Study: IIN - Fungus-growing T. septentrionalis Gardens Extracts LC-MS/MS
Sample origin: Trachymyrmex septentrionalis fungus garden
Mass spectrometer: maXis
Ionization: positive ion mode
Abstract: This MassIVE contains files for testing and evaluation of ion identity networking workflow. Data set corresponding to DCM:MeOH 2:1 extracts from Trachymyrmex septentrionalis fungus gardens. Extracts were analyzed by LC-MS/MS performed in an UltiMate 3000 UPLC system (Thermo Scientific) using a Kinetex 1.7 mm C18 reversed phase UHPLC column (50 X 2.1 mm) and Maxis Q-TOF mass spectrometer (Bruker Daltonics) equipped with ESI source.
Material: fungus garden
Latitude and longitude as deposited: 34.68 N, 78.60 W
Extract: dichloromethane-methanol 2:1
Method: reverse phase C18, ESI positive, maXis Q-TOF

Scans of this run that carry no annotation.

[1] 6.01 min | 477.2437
ProductMz:
179.1117, 195.1029, 275.1582, 313.2654, 326.2203, 330.2058, 339.2962, 343.0007, 343.1366, 344.2000, 351.1194, 363.3206, 377.8327, 387.1540, 389.1451, 393.1636, 397.1798, 398.1957, 420.2988, 421.0214, 421.2654, 433.2258, 445.2928, 475.2440, 477.2430
Intensity:
8, 7, 11, 14, 14, 10, 10, 10, 6, 8, 18, 8, 9, 13, 8, 12, 45, 25, 18, 8, 12, 8, 7, 12, 100

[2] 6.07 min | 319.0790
ProductMz:
105.0747, 127.0552, 134.1002, 137.0550, 143.0430, 144.0504, 145.0645, 149.1001, 152.1470, 155.0349, 155.0603, 156.0648, 161.1302, 166.1271, 175.0189, 179.0875, 191.0137, 192.0269, 195.1060, 227.9941, 233.1186, 235.1808, 237.1226, 243.1988, 245.1573, 261.1268, 271.1772, 277.2345
Intensity:
8, 24, 5, 5, 8, 4, 7, 4, 4, 6, 100, 16, 3, 4, 6, 3, 7, 7, 3, 5, 2, 3, 4, 3, 4, 3, 2, 6

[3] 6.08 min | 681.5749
ProductMz:
95.0873, 112.0715, 113.0672, 115.0849, 116.0684, 133.0762, 137.1383, 141.0655, 174.0821, 224.9120, 234.2274, 236.2049, 270.2403, 322.2689, 339.1682, 339.3039, 349.2816, 350.2754, 365.1975, 367.2934, 368.2924, 369.2542, 385.3044, 386.3016, 403.3221, 411.3601, 433.3443, 482.0699, 489.3819, 529.9933, 622.0541, 645.5714, 648.5890, 663.5495, 665.5543, 681.5751
Intensity:
9, 8, 11, 100, 17, 12, 13, 16, 12, 9, 8, 8, 8, 11, 8, 12, 69, 24, 8, 49, 14, 10, 54, 25, 60, 25, 12, 8, 11, 8, 9, 14, 11, 11, 10, 68

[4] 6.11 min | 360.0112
ProductMz:
95.0890, 96.0921, 105.0323, 116.1124, 117.0693, 118.0756, 130.0780, 130.1623, 133.1081, 136.9260, 143.0463, 143.0870, 149.1198, 153.1319, 161.0564, 178.0429, 189.1298, 210.1015, 217.1520, 218.1646, 232.1148, 233.1891, 244.1140, 246.1236, 246.9854, 255.1245, 259.0024, 264.9326, 275.1752, 285.1017, 296.2910, 298.3014, 321.2040, 341.2080, 357.2612, 358.2667
Intensity:
9, 9, 21, 8, 35, 8, 8, 19, 10, 10, 10, 8, 10, 11, 11, 9, 10, 9, 11, 9, 12, 11, 13, 26, 8, 11, 12, 9, 13, 10, 18, 10, 9, 8, 100, 46

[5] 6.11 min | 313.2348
ProductMz:
102.0963, 119.0880, 121.1026, 135.1152, 147.0822, 153.8997, 226.1371, 235.1496, 240.0286, 250.1410, 266.0730, 267.0922, 268.2712, 269.0855, 269.2822, 275.9321, 282.2776, 295.0593, 295.1057, 296.0725, 296.0960, 296.3359, 297.0615, 313.2310
Intensity:
20, 13, 16, 7, 17, 15, 9, 5, 10, 10, 9, 19, 10, 12, 5, 8, 8, 7, 19, 6, 14, 11, 9, 100

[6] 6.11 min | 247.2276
ProductMz:
107.0894, 112.0116, 133.0609, 137.0621, 142.1262, 155.0081, 175.1078, 177.0912, 193.1213, 202.9218, 217.1508, 229.1060
Intensity:
15, 16, 13, 33, 15, 14, 12, 13, 100, 7, 5, 11

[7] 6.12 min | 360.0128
ProductMz:
97.1026, 105.0011, 105.0301, 110.1016, 128.9980, 163.0730, 164.0829, 169.1622, 217.1053, 232.0268, 233.1879, 234.0091, 239.2296, 250.1469, 251.2447, 255.1251, 257.1359, 260.0196, 275.1869, 296.2974, 297.2981, 297.3572, 297.9181, 298.3053, 299.1895, 357.2636, 357.3422, 357.8739, 358.2765, 358.3559
Intensity:
11, 6, 9, 9, 10, 24, 5, 9, 6, 12, 5, 11, 9, 12, 10, 11, 7, 9, 7, 100, 32, 6, 10, 6, 14, 81, 17, 12, 10, 6

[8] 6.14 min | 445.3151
ProductMz:
193.9454, 215.9007, 227.0992, 231.0999, 237.1206, 238.1259, 239.0197, 277.0867, 323.2388, 324.0549, 326.1371, 328.1638, 344.0178, 347.3026, 359.1329, 368.2470, 374.3830, 375.2623, 376.2580, 381.1591, 383.1726, 389.1566, 401.1855, 443.2898, 443.3543, 445.3099
Intensity:
8, 8, 6, 8, 14, 15, 6, 7, 13, 6, 8, 12, 7, 4, 6, 7, 6, 8, 6, 7, 7, 6, 12, 10, 7, 100

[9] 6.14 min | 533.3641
ProductMz:
146.1074, 163.0846, 179.0033, 217.0981, 225.0716, 231.0058, 241.0536, 256.8890, 263.0557, 273.0564, 280.3050, 286.1859, 288.9212, 293.1982, 306.9973, 315.1750, 323.1028, 341.7276, 401.0779, 421.7840, 432.1190, 441.1377, 447.2385, 486.3327, 495.0782, 531.3760, 533.3680
Intensity:
9, 6, 5, 10, 4, 6, 10, 5, 4, 7, 6, 9, 5, 4, 6, 7, 7, 5, 3, 4, 7, 4, 7, 3, 5, 9, 100

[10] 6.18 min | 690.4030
ProductMz:
111.1225, 115.0812, 165.1676, 174.1467, 198.1885, 254.2237, 258.1420, 265.2149, 305.1530, 313.2776, 322.1626, 328.2747, 341.1930, 343.1485, 344.6865, 353.6830, 400.2278, 409.1601, 423.1432, 436.2143, 447.2364, 467.2122, 478.2550, 479.2743, 531.3379, 533.3193, 549.4873, 561.3066, 577.3179, 578.3271, 579.3112, 619.3813, 646.3645, 647.3680, 677.3937, 690.4060
Intensity:
2, 2, 2, 2, 2, 2, 2, 2, 2, 2, 2, 2, 2, 2, 2, 2, 2, 2, 2, 2, 2, 2, 6, 2, 2, 2, 3, 2, 20, 7, 2, 2, 4, 4, 2, 100

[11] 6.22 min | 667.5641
ProductMz:
113.0686, 115.0884, 117.0763, 141.0748, 159.0775, 159.1180, 187.1114, 236.2023, 256.1334, 264.1994, 282.2097, 323.2328, 333.2198, 349.2942, 351.2327, 351.2999, 352.2926, 369.3109, 376.2823, 385.3184, 386.3059, 402.2353, 403.3102, 405.2395, 411.3324, 420.2575, 421.2383, 421.2585, 438.2711, 439.2613, 509.3431, 519.3151, 622.0366, 623.0400, 665.6007, 667.5641
Intensity:
10, 60, 7, 6, 10, 13, 7, 17, 9, 32, 9, 20, 17, 11, 12, 15, 18, 27, 7, 20, 17, 14, 11, 8, 8, 15, 7, 6, 15, 7, 8, 6, 100, 9, 19, 15

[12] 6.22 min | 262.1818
ProductMz:
105.0705, 130.0731, 162.0821, 163.0763, 165.0806, 179.0268, 180.1043, 180.1327, 189.1274, 191.1117, 204.1012, 204.8887, 206.1124, 207.1363, 215.1902, 221.9979, 248.1640, 262.1849
Intensity:
7, 8, 9, 18, 10, 9, 11, 8, 7, 7, 8, 8, 9, 11, 13, 6, 5, 100

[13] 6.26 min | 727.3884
ProductMz:
216.1042, 224.1167, 247.1452, 281.1502, 361.1062, 365.1308, 391.3307, 392.1814, 393.3171, 395.0279, 395.1805, 402.2258, 408.3117, 431.1854, 439.2208, 441.0076, 465.3552, 474.1200, 493.2784, 494.2830, 517.9991, 564.5125, 565.0768, 572.6705, 580.6421, 581.2733, 585.4803, 589.5176, 613.3031, 646.7903, 665.3239, 679.0583, 680.8207, 691.2760, 725.5291, 727.3802
Intensity:
6, 4, 6, 6, 6, 4, 5, 4, 4, 5, 4, 4, 4, 6, 5, 5, 4, 7, 4, 8, 5, 5, 5, 8, 6, 5, 4, 5, 7, 4, 8, 4, 4, 5, 5, 100

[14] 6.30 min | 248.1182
ProductMz:
111.0494, 120.0272, 123.0145, 124.0871, 127.0031, 131.0884, 141.0249, 157.0188, 157.1106, 159.0307, 165.0498, 167.0043, 171.0025, 175.0651, 185.0125, 186.0113, 203.0268, 204.0265, 206.1488, 207.0699, 214.1224, 221.0386, 223.0323, 223.0637, 223.1022, 226.0342, 246.2401
Intensity:
10, 11, 21, 8, 5, 6, 9, 5, 5, 5, 6, 98, 6, 11, 100, 8, 66, 21, 4, 12, 8, 23, 8, 8, 4, 5, 4

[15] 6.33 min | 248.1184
ProductMz:
120.9964, 123.0189, 124.0997, 141.0258, 143.0723, 157.0523, 167.0027, 168.0091, 177.0508, 185.0147, 194.2425, 194.8485, 203.0231, 207.0804, 207.7623, 221.0092, 221.0355, 246.2442
Intensity:
13, 14, 14, 23, 11, 21, 83, 13, 13, 62, 10, 8, 100, 15, 7, 20, 9, 12

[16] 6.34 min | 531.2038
ProductMz:
101.0645, 127.0745, 155.0164, 160.0417, 167.0157, 167.0872, 170.0751, 175.0674, 186.0109, 187.1170, 202.0132, 211.1064, 211.1576, 221.0390, 221.0809, 250.0287, 267.0871, 275.1301, 277.1735, 285.1059, 286.1082, 304.1169, 324.2363, 353.7050, 366.1201, 367.1759, 396.1344, 413.1628, 415.1543, 451.2263, 451.3388, 475.1310, 477.2195, 495.1620, 495.2293, 496.2179
Intensity:
25, 10, 10, 16, 13, 12, 17, 16, 10, 12, 15, 11, 15, 12, 11, 11, 10, 12, 12, 36, 10, 10, 12, 11, 20, 14, 10, 36, 11, 14, 15, 15, 13, 11, 100, 18

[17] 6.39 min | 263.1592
ProductMz:
107.0857, 125.0659, 126.0580, 131.0489, 131.0796, 138.0690, 145.0469, 150.0246, 151.0322, 152.0320, 181.0937, 184.0982, 188.0188, 188.1445, 207.0645, 207.0945, 208.0905, 209.0880, 210.7518, 218.0440, 263.1557
Intensity:
10, 3, 7, 8, 4, 11, 12, 8, 74, 6, 10, 10, 3, 7, 12, 100, 9, 9, 4, 6, 55

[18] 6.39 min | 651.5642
ProductMz:
110.1064, 115.0895, 133.0905, 159.0812, 206.0986, 237.2246, 243.1576, 254.2475, 265.2546, 309.2964, 313.2827, 324.3078, 333.2908, 334.3197, 335.2873, 337.1089, 337.2271, 351.0779, 351.2980, 352.2816, 353.1078, 353.2033, 353.2895, 354.2644, 367.1010, 367.2060, 369.3141, 370.2910, 371.3260, 387.3232, 449.1872, 531.2067, 593.3202, 617.5693, 648.5428, 651.5676
Intensity:
14, 100, 15, 12, 15, 7, 7, 8, 7, 7, 9, 7, 16, 9, 11, 7, 8, 9, 29, 41, 7, 12, 25, 8, 8, 7, 24, 10, 10, 18, 7, 16, 12, 8, 14, 18

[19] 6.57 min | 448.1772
ProductMz:
127.1483, 151.9148, 163.0082, 164.0659, 171.0568, 179.0169, 180.0725, 191.1683, 210.1246, 232.0448, 232.1199, 232.2251, 233.1591, 256.1905, 265.1305, 292.1032, 300.8220, 301.0858, 342.1031, 351.1053, 356.1752, 364.1838, 380.0069, 387.2569, 402.4608, 403.0151, 404.1888, 405.1899, 406.1836, 406.8179, 407.1984, 430.3354, 438.1545, 445.3486, 446.2081, 448.1788
Intensity:
3, 2, 2, 3, 4, 4, 3, 2, 4, 7, 3, 2, 3, 3, 2, 1, 2, 3, 3, 2, 3, 3, 2, 2, 2, 2, 100, 20, 7, 2, 3, 2, 2, 4, 5, 52

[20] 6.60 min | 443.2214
ProductMz:
97.0972, 100.0408, 109.0684, 119.0558, 129.9726, 130.0519, 155.0163, 157.0091, 163.1532, 179.1082, 184.0426, 187.0529, 187.0964, 191.1557, 194.9751, 209.9884, 210.0530, 213.1287, 227.0437, 228.0657, 230.0874, 237.0188, 249.0166, 254.0359, 254.1701, 257.0564, 272.0606, 274.0523, 283.1599, 309.3060, 350.2305, 359.1283, 384.2126, 387.1306, 438.1671, 441.1936
Intensity:
9, 10, 8, 15, 9, 10, 100, 8, 8, 10, 9, 10, 13, 9, 7, 10, 18, 13, 8, 9, 8, 8, 11, 10, 8, 10, 54, 7, 14, 11, 15, 10, 8, 10, 17, 7

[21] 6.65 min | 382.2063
ProductMz:
95.0823, 116.1102, 119.0641, 131.0883, 133.1029, 143.0889, 147.1234, 148.0906, 155.0221, 171.1117, 173.1319, 173.1623, 174.1297, 185.1382, 191.1366, 199.1489, 203.1749, 205.7946, 210.0568, 213.1214, 225.0795, 241.0746, 309.1579, 311.2903, 313.1820, 331.0851, 333.1192, 339.1271, 339.1685, 340.1538, 342.1850, 351.1474, 357.1666, 375.0872, 375.1753, 376.1956
Intensity:
10, 14, 29, 16, 76, 12, 10, 17, 21, 10, 100, 17, 14, 19, 12, 11, 10, 10, 10, 10, 10, 11, 14, 16, 80, 13, 12, 13, 38, 10, 10, 20, 81, 11, 35, 16

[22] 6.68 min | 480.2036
ProductMz:
104.0865, 106.0593, 118.0798, 119.0612, 127.1493, 129.0718, 141.0740, 155.0173, 156.0229, 168.9971, 172.0434, 184.0368, 184.0744, 186.0320, 210.0594, 228.0621, 232.0366, 235.1624, 253.1967, 280.1589, 298.1039, 321.1257, 346.7062, 357.1724, 374.8335, 382.2027, 383.2082, 398.1978, 404.1841, 404.2513, 405.1864, 413.1816, 415.1662, 478.2610, 478.4414, 480.1980
Intensity:
16, 14, 11, 11, 9, 11, 17, 100, 25, 11, 17, 12, 11, 9, 33, 17, 15, 9, 9, 10, 8, 9, 9, 9, 9, 42, 17, 10, 68, 9, 16, 10, 9, 12, 9, 35

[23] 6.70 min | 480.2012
ProductMz:
105.0686, 113.9116, 115.9571, 119.0603, 122.1532, 139.0696, 155.0151, 156.0227, 157.0325, 179.9524, 187.0830, 198.0600, 204.0833, 210.0616, 228.0703, 229.0628, 278.0707, 298.1213, 305.1072, 308.0570, 309.0543, 333.2105, 333.9719, 335.2377, 338.1541, 339.2000, 339.2958, 342.9984, 358.0918, 382.2096, 404.1836, 405.1669, 414.1734, 434.0245, 440.2994, 461.3061
Intensity:
10, 12, 9, 7, 9, 13, 34, 8, 12, 8, 10, 11, 14, 32, 13, 10, 8, 18, 7, 10, 10, 12, 8, 10, 10, 8, 11, 9, 11, 15, 100, 16, 7, 9, 7, 7

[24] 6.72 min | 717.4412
ProductMz:
101.0610, 102.0605, 111.0432, 115.0760, 129.0563, 141.0937, 142.0912, 143.0692, 144.0725, 147.0643, 161.0795, 193.1203, 211.1342, 212.1413, 229.1436, 243.1576, 261.1707, 285.1906, 321.1655, 329.2238, 339.1666, 357.1932, 421.2519, 422.2433, 439.2621, 448.1687, 457.2734, 457.3852, 458.2844, 497.2627, 575.4728, 576.5253, 577.5131, 578.5181, 579.5303, 605.3441
Intensity:
8, 7, 96, 23, 94, 14, 7, 80, 20, 18, 24, 29, 100, 17, 90, 10, 19, 8, 19, 17, 18, 9, 8, 7, 11, 12, 19, 8, 10, 8, 9, 8, 22, 30, 8, 10

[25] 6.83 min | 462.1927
ProductMz:
139.1038, 147.0837, 157.0203, 162.1217, 163.0299, 169.0802, 177.1245, 209.1414, 211.1443, 229.1319, 245.0751, 259.1054, 277.2143, 287.0768, 291.1205, 294.2714, 313.2029, 319.1869, 335.2207, 341.2094, 352.0896, 362.3555, 364.2792, 371.2226, 378.1392, 390.3079, 416.2783, 418.1889, 419.1956, 420.1960, 438.8239, 447.3320, 462.1893
Intensity:
15, 8, 18, 11, 10, 9, 9, 10, 17, 8, 7, 13, 10, 17, 9, 5, 12, 8, 9, 7, 9, 12, 9, 8, 17, 11, 8, 27, 25, 8, 5, 7, 100

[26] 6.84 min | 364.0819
ProductMz:
101.1147, 103.0586, 105.0724, 123.0325, 140.1185, 152.8850, 154.1237, 161.0961, 165.9809, 166.9828, 168.9866, 169.1047, 181.0908, 190.1634, 199.0427, 204.1087, 212.1137, 218.1864, 233.1193, 236.1980, 260.0186, 273.1500, 281.1361, 284.2655, 286.0317, 286.0541, 302.1913, 306.1691, 317.1359, 323.1938, 327.3120, 340.3264, 341.2179, 341.3319, 361.3515, 364.0869
Intensity:
13, 10, 20, 8, 14, 9, 11, 10, 11, 17, 25, 11, 11, 8, 10, 10, 14, 21, 14, 100, 44, 10, 8, 21, 12, 15, 12, 12, 10, 10, 10, 16, 10, 17, 9, 32

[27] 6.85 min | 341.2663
ProductMz:
102.0165, 137.1404, 141.0449, 163.0741, 167.9939, 168.0424, 169.9906, 171.0701, 175.1089, 191.1076, 191.1441, 192.1488, 193.8512, 251.1407, 261.0179, 282.2096, 283.2613, 296.2860, 297.1802, 325.2133, 339.2910, 341.2674
Intensity:
7, 10, 7, 6, 18, 7, 4, 8, 10, 6, 100, 15, 6, 4, 4, 8, 3, 5, 5, 23, 7, 37

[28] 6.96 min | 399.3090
ProductMz:
102.0906, 103.0745, 110.1012, 116.0156, 138.1026, 147.0725, 156.9842, 166.9896, 177.0933, 186.9540, 202.1243, 224.9168, 230.1688, 271.9819, 275.2373, 285.1799, 307.0994, 309.1995, 311.1653, 311.9439, 333.2062, 340.3229, 353.9581, 358.1125, 367.8800, 377.9637, 397.3160, 399.3103
Intensity:
6, 9, 3, 10, 6, 9, 6, 9, 8, 6, 4, 7, 7, 5, 9, 6, 7, 6, 9, 11, 4, 5, 6, 3, 5, 7, 6, 100

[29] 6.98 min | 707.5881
ProductMz:
97.0984, 115.0860, 115.1412, 116.0721, 133.0932, 137.0690, 169.0943, 170.8563, 174.0449, 234.2283, 246.1438, 282.2717, 283.2602, 284.2499, 295.2710, 303.1435, 309.2663, 357.2686, 365.3141, 376.3153, 393.2971, 394.3023, 404.1837, 411.3186, 412.3089, 413.2628, 413.3342, 453.2218, 563.5034, 564.5068, 565.5034, 580.3744, 590.4411, 590.4769, 674.7612, 704.5439
Intensity:
16, 50, 18, 10, 12, 14, 12, 10, 13, 17, 12, 25, 16, 12, 10, 10, 16, 10, 16, 10, 17, 34, 16, 56, 17, 14, 10, 14, 100, 47, 15, 16, 11, 12, 12, 19

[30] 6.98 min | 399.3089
ProductMz:
121.0990, 134.9621, 151.1104, 152.1029, 165.0905, 165.9834, 166.9830, 167.9983, 182.1057, 182.9823, 195.0194, 231.1779, 231.9158, 244.1099, 254.2381, 277.2068, 279.1859, 282.9332, 288.9266, 297.1934, 297.3044, 311.9532, 319.2885, 323.1713, 341.1826, 358.1542, 361.1549, 375.1541, 393.1921, 393.9188, 396.3609, 397.2654, 397.3398, 399.3122
Intensity:
6, 7, 5, 3, 8, 11, 5, 7, 5, 5, 4, 5, 6, 8, 3, 6, 8, 6, 8, 6, 4, 2, 4, 6, 12, 6, 4, 9, 4, 3, 4, 12, 5, 100

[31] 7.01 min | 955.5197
ProductMz:
117.0658, 169.0953, 173.0839, 176.9908, 184.0730, 211.0333, 213.1581, 217.0903, 223.0974, 230.1361, 235.1218, 309.1259, 309.2256, 322.1627, 336.2507, 348.3441, 355.1720, 364.1939, 423.1956, 465.2772, 477.2007, 500.2047, 523.5539, 541.2195, 575.4616, 603.5389, 612.1514, 681.5627, 696.6475, 736.3849, 775.3550, 781.7823, 791.4286, 825.8961, 938.6302, 955.5132
Intensity:
13, 18, 19, 19, 19, 20, 20, 15, 15, 14, 20, 15, 17, 15, 13, 17, 15, 16, 18, 14, 22, 17, 15, 16, 14, 19, 16, 15, 29, 16, 13, 16, 16, 16, 13, 100

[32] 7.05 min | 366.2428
ProductMz:
109.0113, 112.1121, 133.0323, 168.0010, 179.0476, 191.1474, 199.9582, 252.0864, 268.1756, 279.1679, 280.1402, 281.1363, 282.1282, 284.3149, 286.2917, 292.1314, 294.1591, 306.1450, 316.1876, 317.1703, 323.2281, 325.2093, 327.2271, 329.3145, 336.1957, 340.3186, 349.1875, 351.2395, 364.3466, 366.2401
Intensity:
3, 8, 6, 8, 15, 9, 7, 12, 8, 7, 7, 7, 7, 8, 9, 4, 6, 4, 6, 11, 6, 6, 6, 8, 9, 6, 11, 9, 7, 100

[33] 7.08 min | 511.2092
ProductMz:
105.0322, 106.0722, 107.0734, 118.0917, 144.9920, 157.1019, 164.1476, 173.9610, 207.9963, 233.1514, 249.1730, 279.1520, 283.2809, 313.2099, 331.2117, 338.9635, 357.2136, 371.3967, 371.8060, 387.1703, 390.8177, 391.1054, 391.1570, 393.2943, 396.2476, 408.8152, 427.0143, 429.2730, 447.3005, 448.2856, 479.1304, 505.3250, 508.2776, 509.3114, 509.3873, 511.2126
Intensity:
5, 6, 5, 7, 5, 7, 6, 6, 5, 5, 4, 3, 4, 5, 7, 4, 4, 7, 4, 4, 5, 4, 5, 5, 4, 4, 4, 4, 4, 4, 7, 5, 10, 4, 5, 100

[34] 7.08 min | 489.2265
ProductMz:
99.0434, 105.0710, 112.1091, 119.0513, 125.0961, 128.0548, 133.0979, 134.1050, 150.0962, 151.1080, 153.0906, 168.9896, 194.1096, 194.9979, 199.0196, 206.0484, 217.0954, 221.0899, 229.1497, 239.1534, 249.1144, 250.1093, 251.0410, 276.2649, 307.1214, 317.2085, 329.0803, 351.1444, 363.1385, 363.2795, 408.3346, 425.1091, 453.0052, 486.1978, 486.2484, 487.3457
Intensity:
6, 100, 13, 24, 8, 11, 11, 7, 11, 12, 9, 11, 8, 8, 20, 11, 7, 8, 8, 8, 30, 11, 8, 9, 6, 13, 10, 10, 9, 8, 8, 9, 7, 7, 8, 12

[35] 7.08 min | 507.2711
ProductMz:
105.0721, 106.0697, 111.0455, 119.0489, 121.0691, 133.1028, 147.1235, 156.0000, 156.0428, 175.0098, 205.0656, 209.1292, 227.0119, 231.0179, 239.1087, 251.1510, 283.1971, 292.2344, 294.1741, 313.8047, 317.1960, 323.2231, 326.0532, 336.1689, 339.0364, 340.0988, 384.1934, 389.2110, 407.2303, 425.9912, 426.9814, 445.0307, 459.2888, 465.7848, 505.2782, 507.2664
Intensity:
38, 19, 9, 7, 18, 10, 10, 13, 10, 6, 10, 10, 6, 7, 8, 16, 9, 9, 8, 8, 8, 9, 7, 8, 13, 8, 9, 8, 6, 20, 7, 11, 7, 9, 7, 100

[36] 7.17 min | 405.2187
ProductMz:
105.0412, 105.0712, 106.0755, 121.0997, 137.8515, 165.0725, 166.9791, 167.9969, 169.0847, 173.0869, 173.1290, 179.0878, 181.0864, 197.0897, 200.1914, 205.1070, 207.1114, 219.1686, 220.0936, 231.0895, 234.1076, 249.1249, 249.1737, 250.1011, 250.1276, 252.0677, 255.2040, 256.2373, 326.1156, 327.1766, 328.1793, 329.1892, 341.1676, 347.1911, 371.2389, 405.2245
Intensity:
10, 47, 13, 7, 6, 5, 5, 10, 7, 5, 7, 9, 6, 5, 6, 5, 8, 5, 6, 6, 9, 100, 4, 16, 21, 5, 8, 5, 5, 98, 14, 7, 7, 7, 4, 6

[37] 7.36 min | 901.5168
ProductMz:
111.0468, 129.0531, 141.0913, 155.0712, 173.0809, 174.1455, 211.1342, 212.1408, 217.1057, 229.1424, 230.1438, 255.1573, 299.1841, 311.2234, 325.2763, 326.2773, 329.2267, 339.1815, 347.1588, 357.1998, 383.2285, 401.2144, 402.2142, 439.2654, 445.2451, 446.2483, 457.2404, 483.3018, 573.3003, 576.5035, 629.2777, 629.3601, 673.3785, 674.3882, 847.4313, 901.5067
Intensity:
18, 30, 12, 18, 38, 4, 31, 6, 15, 33, 5, 39, 6, 10, 100, 23, 7, 10, 6, 6, 5, 37, 9, 12, 29, 7, 4, 18, 6, 5, 5, 17, 10, 6, 5, 39

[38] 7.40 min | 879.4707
ProductMz:
111.0469, 135.1150, 203.1271, 276.2270, 281.0461, 286.1250, 287.1814, 298.1781, 312.3092, 313.2272, 325.2653, 333.3036, 338.1054, 339.1388, 431.3020, 450.2662, 452.2854, 483.2937, 511.2435, 537.4828, 576.3403, 590.2641, 622.4434, 668.3265, 695.5450, 725.3255, 725.5523, 726.5121, 735.4453, 780.5549, 845.6108, 875.5444, 876.5374, 876.6656, 877.5767, 879.4722
Intensity:
3, 3, 3, 2, 2, 3, 2, 2, 3, 2, 5, 3, 3, 2, 2, 2, 3, 3, 2, 2, 3, 2, 2, 2, 2, 2, 3, 3, 5, 3, 2, 6, 4, 2, 2, 100

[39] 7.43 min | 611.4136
ProductMz:
109.0669, 149.1334, 153.1095, 163.1378, 171.0512, 177.0940, 203.1341, 251.0450, 259.2393, 278.1535, 283.1275, 283.2580, 284.2627, 311.1714, 311.2921, 312.2733, 313.2810, 313.9468, 318.2589, 323.2573, 331.1656, 341.2415, 351.3113, 354.9842, 355.1652, 368.3484, 369.3731, 443.2938, 445.2526, 458.2813, 500.3214, 513.3809, 533.2498, 596.3235, 609.3296, 611.4070
Intensity:
1, 1, 1, 1, 2, 1, 1, 1, 1, 1, 1, 6, 2, 1, 1, 1, 1, 2, 1, 1, 1, 1, 1, 1, 1, 1, 1, 1, 1, 1, 1, 2, 1, 1, 2, 100

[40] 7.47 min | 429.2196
ProductMz:
106.0785, 111.0553, 137.0613, 140.1416, 151.0221, 159.0588, 166.0900, 179.1147, 184.0747, 185.0674, 193.0821, 223.0920, 224.0946, 232.0978, 232.9526, 246.2313, 247.0048, 248.1329, 249.0035, 251.1445, 268.0940, 275.8497, 301.0965, 303.0904, 311.2994, 326.1081, 329.0901, 331.2828, 342.1216, 346.1010, 347.1100, 351.2790, 398.2359, 410.1364, 427.3031, 429.2229
Intensity:
8, 4, 5, 7, 4, 4, 5, 14, 15, 3, 31, 8, 4, 12, 7, 6, 13, 4, 4, 12, 6, 4, 10, 5, 6, 4, 3, 5, 5, 6, 4, 6, 6, 7, 13, 100
